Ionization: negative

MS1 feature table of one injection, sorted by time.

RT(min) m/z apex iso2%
48.46 220.959 1.6e4 -
49.27 493.028 3.0e4 -
49.27 688.159 1.6e4 -
49.30 339.049 1.1e5 -
49.30 385.054 9.9e4 -
49.30 620.171 7.1e4 7
49.30 491.031 5.2e4 -
49.30 559.018 2.8e4 79
49.33 271.061 2.5e6 1
49.33 543.129 1.7e6 6
49.33 135.531 1.3e5 -
49.33 763.099 1.1e5 64
49.33 271.565 9.4e4 -
49.33 565.112 5.3e4 -
49.33 181.045 3.5e4 -
49.33 837.181 2.5e4 -
49.33 815.700 2.2e4 -
49.33 136.032 1.9e4 -
49.33 951.234 1.8e4 -
49.35 815.198 6.3e5 13
49.35 657.123 6.9e4 9
49.35 579.107 5.9e4 34
49.35 611.118 5.3e4 -
49.35 892.240 4.5e4 22
49.35 407.601 2.9e4 -
49.35 317.067 2.7e4 -
49.35 513.013 2.2e4 78
49.35 401.019 2.1e4 -
49.35 851.175 2.1e4 23
49.35 623.056 1.7e4 77
50.44 491.031 1.7e4 63
50.48 271.061 3.0e5 1
50.48 543.130 4.9e4 6
50.48 339.049 2.3e4 -
50.48 620.172 1.8e4 4
51.20 1145.691 3.7e4 26
51.47 220.959 1.6e4 -
53.33 348.103 3.6e4 -
53.42 220.959 1.6e4 -
55.10 660.400 1.6e4 -
56.72 336.057 1.6e4 -
56.75 267.066 2.5e6 1
56.75 252.043 2.3e5 -
56.75 133.533 1.3e5 -
56.75 755.109 6.2e4 56
56.75 616.176 6.1e4 -
56.75 803.212 6.0e4 14
56.75 603.127 2.2e4 -
56.75 581.145 2.1e4 -
56.75 223.040 2.1e4 -
56.77 535.139 1.3e6 7
56.77 487.035 9.7e4 65
56.77 267.570 6.8e4 -
56.77 313.072 6.5e4 -
56.77 649.132 5.4e4 8
56.77 884.249 3.3e4 -
56.77 178.381 2.8e4 -
56.77 571.116 2.2e4 30
56.77 220.959 1.6e4 -
56.77 381.059 1.6e4 -
56.80 335.053 1.0e5 -
56.80 303.043 1.9e4 -
56.80 134.035 1.7e4 -
60.11 619.424 2.3e4 -
62.91 681.300 1.3e5 8
63.57 474.264 3.2e4 -
64.74 738.512 2.1e4 -
65.28 375.295 2.0e4 3
66.36 712.496 1.9e4 -
66.60 826.565 2.6e4 -
66.88 476.279 1.1e5 3
67.49 714.511 3.4e4 -
67.80 562.318 2.2e4 4
67.94 476.280 4.8e4 3
68.95 431.245 5.3e4 3
68.95 540.333 1.7e4 5
71.28 758.546 4.6e4 11
71.28 712.541 2.3e4 10
71.72 833.523 3.5e4 -
71.72 736.497 1.9e4 -
72.60 709.368 3.7e4 8
75.62 751.379 4.4e4 9
75.92 738.511 3.6e4 -
76.21 739.515 1.6e4 5
77.78 981.584 1.6e5 19
77.78 1049.577 2.0e4 20
78.41 959.601 3.0e4 17
78.78 687.580 6.1e4 11
79.59 819.530 9.2e4 15
